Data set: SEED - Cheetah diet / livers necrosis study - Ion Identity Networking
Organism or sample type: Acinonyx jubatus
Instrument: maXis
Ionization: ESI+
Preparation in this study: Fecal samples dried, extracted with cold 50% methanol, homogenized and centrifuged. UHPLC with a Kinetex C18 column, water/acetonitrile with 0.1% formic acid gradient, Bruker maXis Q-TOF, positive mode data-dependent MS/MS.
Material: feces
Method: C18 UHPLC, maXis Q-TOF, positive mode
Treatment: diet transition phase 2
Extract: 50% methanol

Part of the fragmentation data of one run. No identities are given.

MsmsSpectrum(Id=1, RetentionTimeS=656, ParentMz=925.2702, mzs=np.array([223.064, 285.010, 299.062, 341.019, 355.070, 356.070, 357.069, 359.030, 371.102, 429.089]), intensities=np.array([23, 16, 26, 15, 100, 34, 23, 34, 40, 30]))

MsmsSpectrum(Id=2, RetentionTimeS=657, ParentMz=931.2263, mzs=np.array([301.059, 355.071, 356.077, 357.070, 358.067, 359.070, 361.032, 432.090, 929.230, 931.225]), intensities=np.array([18, 19, 15, 24, 18, 14, 16, 14, 100, 70]))

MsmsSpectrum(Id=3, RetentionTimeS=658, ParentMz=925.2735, mzs=np.array([223.065, 299.065, 355.071, 356.072, 357.071, 359.031, 371.102, 372.102, 429.089, 922.002]), intensities=np.array([19, 27, 100, 30, 19, 25, 35, 15, 31, 25]))

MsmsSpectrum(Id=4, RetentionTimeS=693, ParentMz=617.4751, mzs=np.array([393.971, 413.981, 415.970, 455.991, 477.988, 540.005, 558.022, 559.518, 560.522, 615.583]), intensities=np.array([7, 4, 5, 7, 8, 16, 6, 100, 23, 11]))

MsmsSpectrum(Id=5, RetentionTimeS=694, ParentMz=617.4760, mzs=np.array([393.970, 415.973, 475.994, 477.990, 540.009, 558.021, 559.519, 560.520, 561.532, 615.581]), intensities=np.array([4, 3, 3, 6, 12, 4, 100, 37, 7, 7]))

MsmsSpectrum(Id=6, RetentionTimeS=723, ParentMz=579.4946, mzs=np.array([90.979, 158.969, 175.034, 216.922, 576.415, 577.379, 579.497]), intensities=np.array([4, 5, 4, 11, 7, 6, 100]))

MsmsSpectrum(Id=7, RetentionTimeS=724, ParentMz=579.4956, mzs=np.array([90.975, 216.923, 252.880, 255.233, 577.386, 579.496]), intensities=np.array([4, 11, 4, 4, 7, 100]))
